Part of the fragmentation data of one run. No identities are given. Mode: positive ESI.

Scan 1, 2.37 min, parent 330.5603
(144.044,5)
(162.055,100)
(163.058,9)
(174.023,4)
(190.049,5)
(202.017,15)
(206.012,5)
(220.029,9)
(238.038,6)
(246.007,20)
(264.018,20)
(282.029,18)

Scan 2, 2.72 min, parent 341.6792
(86.097,25)
(93.045,5)
(110.071,100)
(111.074,6)
(127.086,9)
(141.102,15)
(169.097,7)
(176.081,5)
(186.123,11)
(207.087,7)
(221.104,11)
(249.098,7)
(252.108,8)
(253.092,7)
(267.108,6)
(288.109,5)
(306.120,11)
(324.130,11)

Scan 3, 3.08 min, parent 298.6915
(83.061,4)
(86.097,29)
(110.071,100)
(111.074,6)
(166.061,23)
(166.097,11)
(178.133,27)
(190.134,7)
(223.154,13)
(234.123,19)
(239.113,9)
(251.150,30)
(252.152,5)

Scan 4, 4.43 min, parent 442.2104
(137.060,100)
(138.063,10)
(179.071,13)
(201.054,22)
(250.144,48)
(251.148,8)
(256.060,15)
(263.071,6)
(267.172,24)
(291.064,16)
(298.108,8)
(315.133,6)
(323.092,75)
(324.095,17)
(375.235,6)
(422.160,17)
(439.186,24)
(440.186,6)

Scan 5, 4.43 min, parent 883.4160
(250.144,8)
(267.171,5)
(291.065,5)
(298.107,6)
(315.133,15)
(323.092,71)
(324.095,16)
(422.161,15)
(439.187,47)
(440.190,13)
(493.198,10)
(589.255,21)
(590.258,7)
(617.249,100)
(618.253,40)
(619.256,9)
(883.413,8)

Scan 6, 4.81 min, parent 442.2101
(137.060,100)
(138.063,11)
(145.028,13)
(149.062,6)
(161.059,5)
(175.040,6)
(177.054,25)
(179.071,5)
(247.119,9)
(250.142,13)
(267.169,8)
(308.068,49)
(309.071,10)
(325.107,7)
(351.087,36)
(352.090,10)
(422.160,11)
(439.186,10)

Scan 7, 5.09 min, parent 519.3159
(112.112,4)
(259.181,8)
(260.184,11)
(288.177,4)
(447.294,67)
(448.298,17)
(449.301,3)
(517.352,9)
(519.315,100)

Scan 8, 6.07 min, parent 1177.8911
(339.270,10)
(357.281,100)
(358.284,42)
(359.287,5)
(375.291,29)
(376.294,8)
(767.585,5)
(785.596,24)
(786.599,13)

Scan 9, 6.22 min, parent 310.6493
(93.071,11)
(105.072,12)
(107.085,11)
(135.119,11)
(145.101,18)
(157.101,17)
(159.118,18)
(184.007,35)
(186.022,34)
(202.018,40)
(204.033,21)
(220.031,38)
(222.043,21)
(230.013,100)
(238.040,19)
(248.023,79)
(254.203,17)
(266.033,60)

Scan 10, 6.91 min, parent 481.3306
(121.065,7)
(121.101,6)
(123.042,13)
(125.002,6)
(135.117,6)
(165.091,7)
(177.162,6)
(181.080,8)
(184.073,11)
(187.034,6)
(193.083,6)
(237.109,5)
(295.154,7)
(317.248,13)
(343.226,6)
(479.279,10)
(479.318,15)
(481.331,100)

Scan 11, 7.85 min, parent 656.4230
(121.062,1)
(123.041,4)
(137.057,1)
(197.077,3)
(209.081,1)
(211.091,2)
(253.103,1)
(283.122,1)
(295.153,1)
(337.160,2)
(519.270,1)
(596.070,1)
(627.417,4)
(627.918,3)
(628.929,1)
(653.383,1)
(654.363,1)
(656.421,100)

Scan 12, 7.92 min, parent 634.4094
(123.041,9)
(193.083,3)
(195.097,7)
(197.076,4)
(224.096,3)
(237.111,4)
(255.115,3)
(285.130,3)
(291.232,3)
(325.166,3)
(353.231,5)
(501.332,3)
(605.406,3)
(605.909,3)
(631.311,5)
(631.454,14)
(632.458,8)
(634.408,100)

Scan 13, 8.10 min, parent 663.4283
(123.041,3)
(137.054,2)
(138.062,2)
(195.096,3)
(197.077,3)
(209.080,2)
(210.077,1)
(251.125,1)
(271.112,1)
(325.209,5)
(341.162,1)
(549.334,1)
(634.424,3)
(634.924,2)
(635.928,2)
(661.347,1)
(661.467,2)
(663.428,100)

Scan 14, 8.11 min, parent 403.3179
(81.069,7)
(97.064,5)
(123.042,12)
(123.080,6)
(181.082,5)
(183.060,5)
(193.082,8)
(197.077,7)
(203.068,8)
(221.081,11)
(235.091,5)
(255.120,8)
(271.113,6)
(277.145,7)
(403.317,100)

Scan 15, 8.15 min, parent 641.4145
(123.041,2)
(137.055,1)
(181.083,2)
(193.083,1)
(197.076,2)
(209.076,1)
(216.923,1)
(221.114,1)
(237.108,1)
(283.115,1)
(311.144,1)
(346.162,1)
(612.413,5)
(612.914,3)
(613.416,2)
(639.301,1)
(639.388,2)
(641.415,100)

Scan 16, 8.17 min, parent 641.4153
(117.092,1)
(123.043,4)
(137.057,2)
(179.065,1)
(181.084,2)
(195.098,2)
(197.075,1)
(209.075,1)
(237.109,1)
(239.132,1)
(251.088,1)
(277.138,1)
(309.127,1)
(389.215,2)
(612.407,7)
(612.907,6)
(613.411,2)
(641.413,100)

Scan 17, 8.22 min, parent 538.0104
(123.041,29)
(125.023,7)
(137.058,12)
(179.106,7)
(181.085,16)
(195.096,11)
(197.080,11)
(200.951,26)
(205.084,8)
(205.156,10)
(223.094,11)
(235.126,8)
(237.107,19)
(251.106,7)
(277.136,8)
(535.316,13)
(535.394,10)
(538.012,100)

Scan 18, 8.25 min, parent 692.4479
(108.085,1)
(123.042,2)
(175.133,1)
(181.079,1)
(193.083,1)
(197.077,1)
(209.079,1)
(237.110,1)
(255.115,1)
(329.158,1)
(375.197,1)
(663.443,3)
(663.943,2)
(664.457,1)
(689.349,1)
(689.431,1)
(689.495,1)
(692.448,100)

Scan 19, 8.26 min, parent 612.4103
(81.033,1)
(90.979,1)
(123.043,2)
(137.056,1)
(179.069,1)
(181.085,2)
(193.084,2)
(200.949,2)
(223.093,2)
(253.105,2)
(255.117,1)
(315.189,5)
(329.156,1)
(343.223,3)
(389.246,2)
(505.338,1)
(556.695,2)
(612.411,100)

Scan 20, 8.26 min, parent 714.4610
(123.040,2)
(137.057,1)
(138.066,1)
(179.071,1)
(195.098,2)
(197.077,2)
(211.092,2)
(237.109,2)
(253.102,2)
(281.134,2)
(307.149,1)
(313.159,1)
(331.200,1)
(351.181,1)
(385.191,1)
(391.229,2)
(685.452,2)
(714.462,100)

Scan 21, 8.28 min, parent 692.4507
(123.043,2)
(137.057,2)
(181.082,2)
(207.100,1)
(209.078,2)
(211.091,1)
(226.951,1)
(253.107,1)
(255.122,1)
(263.122,2)
(307.156,1)
(329.153,1)
(341.158,1)
(663.446,3)
(663.950,2)
(664.450,1)
(689.401,1)
(692.448,100)

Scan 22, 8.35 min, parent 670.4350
(123.040,5)
(137.057,3)
(169.046,2)
(181.083,2)
(193.082,3)
(197.077,3)
(209.078,2)
(237.107,2)
(251.120,1)
(255.121,2)
(267.122,3)
(311.142,1)
(329.152,1)
(367.176,2)
(447.261,2)
(641.433,4)
(641.931,2)
(670.435,100)

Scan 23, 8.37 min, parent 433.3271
(90.976,11)
(93.070,9)
(120.080,17)
(123.040,10)
(123.083,6)
(151.072,11)
(158.964,15)
(179.067,7)
(184.886,15)
(191.064,7)
(193.082,6)
(226.954,9)
(335.223,6)
(375.321,30)
(376.327,9)
(431.286,6)
(431.346,23)
(433.328,100)

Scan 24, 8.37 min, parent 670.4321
(123.041,3)
(179.067,3)
(179.100,2)
(193.086,2)
(195.098,2)
(237.109,5)
(253.106,3)
(311.142,2)
(329.160,2)
(337.163,2)
(610.065,3)
(610.407,3)
(641.432,4)
(641.941,2)
(650.095,2)
(650.414,3)
(667.446,2)
(670.432,100)

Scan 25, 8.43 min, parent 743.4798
(123.042,4)
(181.084,2)
(195.096,1)
(197.078,2)
(209.079,2)
(221.116,1)
(223.091,2)
(237.109,3)
(251.127,2)
(253.104,2)
(253.139,1)
(255.117,1)
(265.139,1)
(267.118,2)
(385.181,1)
(387.195,1)
(741.366,2)
(743.480,100)

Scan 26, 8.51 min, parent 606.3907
(115.074,2)
(123.040,6)
(137.061,1)
(177.090,2)
(193.080,1)
(197.077,3)
(200.950,10)
(237.107,3)
(267.117,3)
(313.168,1)
(327.228,2)
(337.160,1)
(469.261,2)
(551.705,2)
(603.369,3)
(603.708,3)
(604.057,1)
(606.387,100)

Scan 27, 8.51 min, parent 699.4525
(121.062,1)
(123.041,3)
(181.080,1)
(195.095,1)
(197.076,1)
(209.074,1)
(226.950,1)
(237.108,1)
(331.169,1)
(389.217,1)
(447.248,1)
(670.456,4)
(670.946,2)
(671.471,1)
(696.439,1)
(697.309,1)
(697.369,1)
(699.451,100)

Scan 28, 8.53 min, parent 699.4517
(123.041,2)
(137.058,2)
(181.081,1)
(195.096,1)
(209.081,1)
(211.095,1)
(226.947,2)
(255.120,1)
(331.165,1)
(477.298,1)
(639.756,2)
(670.449,4)
(670.951,3)
(671.458,2)
(671.956,1)
(696.425,1)
(697.443,1)
(699.451,100)

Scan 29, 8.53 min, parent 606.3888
(123.041,4)
(137.058,2)
(184.888,3)
(193.084,2)
(195.097,2)
(197.075,3)
(200.949,6)
(235.130,2)
(237.111,2)
(255.117,2)
(269.133,2)
(329.156,2)
(389.244,2)
(551.363,2)
(603.365,4)
(603.698,2)
(604.395,2)
(606.389,100)

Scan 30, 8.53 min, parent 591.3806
(99.079,2)
(123.040,4)
(137.055,3)
(181.084,3)
(184.888,2)
(197.075,3)
(211.095,3)
(235.128,2)
(252.878,2)
(291.189,2)
(307.152,2)
(320.857,2)
(329.156,3)
(588.692,4)
(589.023,4)
(589.367,3)
(589.415,4)
(591.379,100)

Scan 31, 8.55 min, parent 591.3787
(123.041,4)
(137.058,2)
(184.886,3)
(195.099,2)
(197.078,3)
(235.130,2)
(252.873,4)
(269.132,2)
(293.133,1)
(311.139,2)
(320.860,3)
(447.292,3)
(505.336,1)
(553.307,1)
(588.693,2)
(589.363,2)
(589.425,3)
(591.378,100)

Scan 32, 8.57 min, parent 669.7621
(123.040,3)
(175.131,2)
(177.084,2)
(181.076,2)
(193.083,2)
(211.092,2)
(226.948,2)
(295.147,2)
(323.150,2)
(447.296,2)
(610.398,3)
(610.738,2)
(615.068,3)
(666.744,3)
(667.073,4)
(667.322,2)
(667.408,2)
(669.761,100)

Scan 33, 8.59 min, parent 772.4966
(108.086,1)
(123.041,1)
(137.055,1)
(157.124,1)
(175.131,1)
(181.079,1)
(197.076,1)
(211.094,1)
(226.949,1)
(237.115,1)
(313.161,1)
(353.193,1)
(743.487,1)
(743.996,1)
(747.474,1)
(747.800,1)
(770.988,1)
(772.498,100)

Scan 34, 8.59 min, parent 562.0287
(123.041,3)
(165.053,2)
(179.064,2)
(181.081,3)
(197.074,3)
(207.099,3)
(211.091,2)
(223.093,2)
(255.118,3)
(465.267,2)
(504.395,2)
(559.124,3)
(559.342,3)
(559.424,11)
(559.511,3)
(559.670,2)
(560.369,2)
(562.026,100)

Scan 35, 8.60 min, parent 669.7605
(117.088,3)
(123.040,7)
(137.056,3)
(181.082,4)
(197.075,4)
(237.109,3)
(253.101,3)
(255.116,3)
(309.128,3)
(311.142,3)
(610.067,3)
(610.397,9)
(610.731,7)
(614.735,6)
(615.069,3)
(615.400,4)
(667.074,4)
(669.762,100)

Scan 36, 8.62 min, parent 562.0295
(123.039,7)
(165.091,3)
(184.886,3)
(209.076,5)
(251.122,3)
(265.141,3)
(271.113,3)
(279.115,3)
(311.139,3)
(313.193,3)
(349.200,3)
(445.358,3)
(559.126,3)
(559.308,4)
(559.418,9)
(560.119,4)
(560.426,3)
(562.027,100)

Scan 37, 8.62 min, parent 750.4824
(99.080,1)
(115.075,1)
(117.090,1)
(123.042,1)
(137.056,1)
(175.130,1)
(195.101,1)
(295.145,1)
(433.239,1)
(721.480,2)
(721.983,1)
(722.502,1)
(747.476,16)
(747.810,17)
(748.145,13)
(748.476,7)
(748.811,3)
(750.485,100)

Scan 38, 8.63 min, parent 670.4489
(123.041,1)
(183.060,1)
(197.076,1)
(209.076,1)
(221.110,1)
(610.065,1)
(610.392,1)
(625.404,1)
(670.449,100)

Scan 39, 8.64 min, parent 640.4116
(123.040,3)
(133.083,1)
(137.055,2)
(139.070,1)
(195.096,1)
(197.075,2)
(209.080,2)
(223.091,2)
(255.117,2)
(279.116,2)
(349.198,1)
(585.390,1)
(637.388,4)
(637.719,4)
(638.066,2)
(638.399,2)
(638.711,2)
(640.412,100)

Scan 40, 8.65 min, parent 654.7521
(117.089,2)
(123.039,4)
(137.056,3)
(181.082,2)
(197.075,2)
(211.093,2)
(251.123,2)
(267.124,2)
(295.146,2)
(325.164,2)
(331.202,2)
(389.247,3)
(447.288,4)
(505.328,2)
(563.378,2)
(610.727,3)
(652.063,2)
(654.750,100)

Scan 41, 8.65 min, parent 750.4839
(123.039,3)
(197.076,3)
(347.201,2)
(688.454,2)
(721.487,3)
(732.802,7)
(733.134,3)
(733.473,3)
(747.474,43)
(747.810,46)
(748.144,42)
(748.478,22)
(748.813,10)
(750.486,100)

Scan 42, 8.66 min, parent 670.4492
(117.090,1)
(123.040,2)
(177.086,1)
(181.082,1)
(195.098,1)
(197.080,1)
(209.074,1)
(237.109,1)
(255.114,1)
(277.143,1)
(295.148,1)
(447.287,1)
(505.323,1)
(625.397,1)
(625.733,2)
(626.064,1)
(667.395,1)
(670.447,100)

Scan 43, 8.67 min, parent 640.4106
(90.976,1)
(123.041,2)
(137.058,1)
(175.130,1)
(179.066,2)
(184.885,1)
(193.081,1)
(195.098,2)
(197.075,4)
(207.097,1)
(235.128,2)
(237.105,1)
(407.192,1)
(447.291,2)
(637.396,2)
(637.722,1)
(638.050,1)
(640.410,100)

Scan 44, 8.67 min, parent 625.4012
(477.984,5)
(540.001,12)
(622.023,100)
(623.026,25)
(625.399,18)

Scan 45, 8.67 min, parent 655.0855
(117.090,2)
(123.040,4)
(137.058,6)
(179.068,2)
(181.085,3)
(197.079,3)
(209.076,3)
(211.094,3)
(223.094,3)
(252.873,2)
(253.104,2)
(371.236,2)
(447.292,4)
(563.368,2)
(610.718,4)
(611.060,3)
(652.402,2)
(655.085,100)

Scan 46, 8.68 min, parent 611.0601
(123.039,4)
(175.129,1)
(181.082,2)
(195.097,3)
(200.949,10)
(209.073,2)
(237.109,2)
(251.122,3)
(253.102,3)
(255.118,3)
(277.139,2)
(365.190,1)
(608.037,7)
(608.372,5)
(608.708,3)
(609.036,1)
(609.296,2)
(611.060,100)

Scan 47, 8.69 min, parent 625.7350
(393.967,4)
(475.989,5)
(477.982,6)
(539.998,11)
(541.006,9)
(558.007,5)
(622.021,75)
(623.025,76)
(624.028,16)
(625.734,100)

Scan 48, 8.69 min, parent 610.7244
(117.089,2)
(121.060,1)
(123.039,4)
(137.055,1)
(179.067,1)
(181.079,2)
(193.079,2)
(195.099,1)
(197.078,3)
(200.950,6)
(237.106,2)
(351.170,2)
(389.243,1)
(567.328,1)
(608.033,3)
(608.375,5)
(608.698,2)
(610.723,100)

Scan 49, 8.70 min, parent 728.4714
(89.059,1)
(123.042,2)
(181.081,1)
(193.082,1)
(197.074,1)
(211.092,1)
(295.151,1)
(320.860,1)
(673.446,1)
(699.473,3)
(699.964,3)
(700.470,1)
(703.451,7)
(703.780,9)
(704.114,7)
(704.451,3)
(704.779,1)
(728.470,100)

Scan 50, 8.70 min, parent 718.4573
(117.052,2)
(117.088,3)
(133.084,3)
(137.056,3)
(175.093,3)
(233.171,2)
(293.167,3)
(389.215,3)
(447.255,3)
(505.296,2)
(621.382,3)
(659.089,2)
(659.433,2)
(663.767,2)
(679.414,2)
(716.094,2)
(716.432,2)
(718.456,100)

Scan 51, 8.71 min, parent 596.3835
(121.058,2)
(123.040,5)
(181.080,2)
(184.885,3)
(195.096,2)
(221.111,3)
(223.092,3)
(226.951,2)
(252.873,2)
(277.137,2)
(311.291,2)
(393.200,3)
(593.363,7)
(593.427,2)
(593.691,8)
(594.030,5)
(594.365,3)
(596.383,100)

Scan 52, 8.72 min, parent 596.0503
(123.040,3)
(137.056,3)
(181.083,2)
(184.886,2)
(193.081,2)
(195.097,2)
(197.076,2)
(221.111,2)
(252.874,3)
(277.140,2)
(295.148,2)
(320.862,2)
(346.786,2)
(393.199,2)
(593.317,2)
(593.360,6)
(593.691,4)
(596.049,100)

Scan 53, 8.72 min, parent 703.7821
(123.041,3)
(137.056,2)
(175.132,2)
(197.078,3)
(226.947,2)
(255.120,2)
(644.089,1)
(644.411,1)
(659.427,1)
(669.442,1)
(699.981,2)
(700.471,8)
(700.972,4)
(701.090,2)
(701.379,1)
(701.417,2)
(701.471,2)
(703.782,100)

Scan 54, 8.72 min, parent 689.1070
(123.041,2)
(137.056,1)
(181.081,1)
(195.098,2)
(209.075,1)
(226.947,1)
(237.109,2)
(251.121,1)
(323.139,1)
(629.413,1)
(629.745,1)
(630.075,1)
(686.084,3)
(686.418,3)
(686.756,3)
(687.075,1)
(687.515,2)
(689.107,100)

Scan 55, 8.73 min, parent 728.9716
(123.041,2)
(197.073,5)
(237.106,5)
(271.115,3)
(389.245,3)
(674.097,3)
(674.431,4)
(688.780,4)
(689.107,4)
(699.468,7)
(699.970,6)
(703.448,17)
(703.777,27)
(704.118,17)
(704.450,7)
(704.788,3)
(727.460,8)
(728.971,100)

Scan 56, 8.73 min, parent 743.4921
(123.039,2)
(195.096,1)
(200.950,2)
(237.109,1)
(688.773,3)
(689.108,2)
(689.435,2)
(689.778,1)
(703.442,2)
(703.785,2)
(718.123,4)
(718.458,6)
(718.787,4)
(719.127,2)
(739.963,4)
(740.490,2)
(741.374,1)
(743.494,100)

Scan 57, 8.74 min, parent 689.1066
(115.073,1)
(123.041,3)
(158.962,2)
(177.084,1)
(183.059,1)
(195.097,1)
(255.122,2)
(329.148,2)
(383.201,1)
(447.286,2)
(629.410,3)
(629.748,1)
(634.424,1)
(686.419,2)
(687.095,1)
(687.413,2)
(687.485,2)
(689.106,100)

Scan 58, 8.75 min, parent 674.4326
(117.090,1)
(123.040,1)
(137.055,2)
(181.080,1)
(195.094,1)
(197.075,2)
(200.949,3)
(211.094,1)
(614.723,2)
(615.070,2)
(670.453,1)
(670.947,10)
(671.412,2)
(671.450,7)
(671.736,2)
(671.958,1)
(672.076,2)
(674.431,100)

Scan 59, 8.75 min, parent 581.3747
(123.040,2)
(181.080,3)
(193.084,2)
(197.075,2)
(209.075,2)
(210.083,2)
(223.089,3)
(283.106,2)
(299.136,38)
(300.136,3)
(578.696,2)
(581.373,100)

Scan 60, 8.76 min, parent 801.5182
(123.040,1)
(184.887,1)
(195.096,1)
(197.076,1)
(226.950,1)
(267.117,1)
(369.180,1)
(419.220,1)
(765.507,1)
(772.519,1)
(773.008,1)
(781.499,3)
(781.828,4)
(782.173,2)
(783.849,1)
(797.847,1)
(798.509,1)
(801.516,100)

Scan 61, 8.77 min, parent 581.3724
(123.040,3)
(299.135,52)
(300.138,5)
(581.374,100)

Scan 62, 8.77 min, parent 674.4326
(123.039,3)
(179.106,1)
(181.082,2)
(195.096,1)
(197.076,2)
(200.948,2)
(237.107,2)
(614.737,2)
(660.090,1)
(670.951,4)
(671.444,4)
(671.742,3)
(671.945,1)
(672.076,3)
(672.420,2)
(672.674,2)
(672.921,1)
(674.432,100)

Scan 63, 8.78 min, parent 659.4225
(123.041,2)
(133.082,1)
(137.059,2)
(195.098,1)
(209.073,1)
(255.116,1)
(295.148,1)
(320.858,2)
(389.247,1)
(639.385,1)
(640.405,1)
(642.065,1)
(655.918,2)
(656.733,3)
(657.070,4)
(657.403,3)
(657.456,2)
(659.421,100)

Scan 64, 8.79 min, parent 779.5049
(123.040,1)
(133.084,1)
(177.085,1)
(177.107,1)
(179.068,1)
(181.079,1)
(197.076,1)
(226.948,1)
(237.107,1)
(375.190,1)
(750.494,1)
(751.003,1)
(753.144,1)
(753.818,1)
(776.483,1)
(777.142,1)
(777.508,1)
(779.504,100)

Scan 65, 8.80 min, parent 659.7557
(123.041,1)
(137.054,1)
(181.081,1)
(184.884,1)
(195.097,1)
(209.074,1)
(221.111,1)
(249.113,1)
(252.872,1)
(265.102,1)
(309.125,1)
(644.738,1)
(656.412,2)
(656.731,3)
(657.066,3)
(657.398,3)
(657.466,1)
(659.756,100)

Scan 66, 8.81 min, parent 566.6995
(121.062,2)
(123.039,3)
(181.082,2)
(193.081,4)
(209.076,2)
(211.088,4)
(226.951,4)
(237.110,2)
(239.086,2)
(267.124,2)
(271.109,2)
(295.150,2)
(319.169,2)
(323.137,2)
(433.244,2)
(447.287,2)
(563.367,2)
(566.698,100)

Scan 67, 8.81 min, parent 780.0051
(123.040,3)
(133.085,2)
(159.135,1)
(184.888,1)
(193.083,1)
(195.095,1)
(211.088,1)
(253.103,1)
(699.467,3)
(722.465,2)
(722.799,1)
(737.472,3)
(737.806,2)
(738.141,2)
(738.479,1)
(750.499,2)
(778.488,4)
(780.005,100)

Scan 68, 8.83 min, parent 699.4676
(123.041,1)
(197.075,1)
(237.107,1)
(644.751,1)
(674.097,3)
(674.433,4)
(674.767,2)
(675.097,1)
(699.468,100)

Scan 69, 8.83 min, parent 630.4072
(123.040,3)
(133.085,2)
(137.055,2)
(165.049,1)
(181.081,2)
(197.076,2)
(209.075,2)
(239.083,2)
(255.118,2)
(331.100,7)
(332.099,2)
(343.098,2)
(627.381,6)
(627.458,2)
(627.716,7)
(628.055,4)
(628.386,3)
(630.405,100)

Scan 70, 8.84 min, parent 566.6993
(90.977,5)
(123.039,16)
(123.081,4)
(137.056,10)
(181.079,4)
(195.097,7)
(197.075,6)
(209.077,9)
(223.093,9)
(226.948,6)
(237.104,4)
(251.121,6)
(265.141,4)
(277.139,5)
(284.292,4)
(333.274,4)
(563.366,5)
(566.698,100)

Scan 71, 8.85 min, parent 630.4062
(123.040,2)
(137.055,2)
(175.131,1)
(179.065,1)
(181.081,2)
(184.886,1)
(197.073,1)
(209.075,2)
(226.947,2)
(331.098,7)
(611.367,1)
(627.385,3)
(627.715,4)
(628.056,3)
(628.389,3)
(628.643,2)
(628.896,2)
(630.405,100)

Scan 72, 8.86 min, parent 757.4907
(123.040,1)
(133.085,1)
(137.057,2)
(177.111,1)
(181.080,1)
(197.077,1)
(295.146,1)
(708.452,1)
(728.487,2)
(728.989,2)
(729.486,1)
(737.469,9)
(737.803,12)
(738.137,7)
(738.475,2)
(754.477,1)
(755.435,1)
(757.490,100)

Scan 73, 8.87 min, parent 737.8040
(117.088,2)
(123.041,2)
(137.055,1)
(181.083,2)
(221.113,1)
(237.104,1)
(251.119,1)
(253.101,1)
(267.116,2)
(567.251,1)
(678.444,1)
(700.980,1)
(708.953,1)
(734.468,2)
(735.477,4)
(735.779,1)
(735.990,2)
(737.804,100)

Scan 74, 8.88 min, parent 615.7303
(117.088,2)
(123.041,3)
(133.084,1)
(137.056,2)
(177.085,1)
(179.064,1)
(181.085,1)
(184.886,1)
(197.079,1)
(237.107,2)
(253.100,1)
(346.784,1)
(598.362,1)
(612.710,3)
(613.045,3)
(613.370,2)
(613.435,2)
(615.730,100)

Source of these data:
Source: Mus musculus
Acquired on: maXis
Study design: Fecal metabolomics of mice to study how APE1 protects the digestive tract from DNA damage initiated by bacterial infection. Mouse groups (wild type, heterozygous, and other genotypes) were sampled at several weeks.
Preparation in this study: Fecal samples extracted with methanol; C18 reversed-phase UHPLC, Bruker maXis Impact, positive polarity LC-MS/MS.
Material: feces
Extract: methanol
Method: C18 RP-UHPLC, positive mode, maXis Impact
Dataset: SEED Mouse Fecal
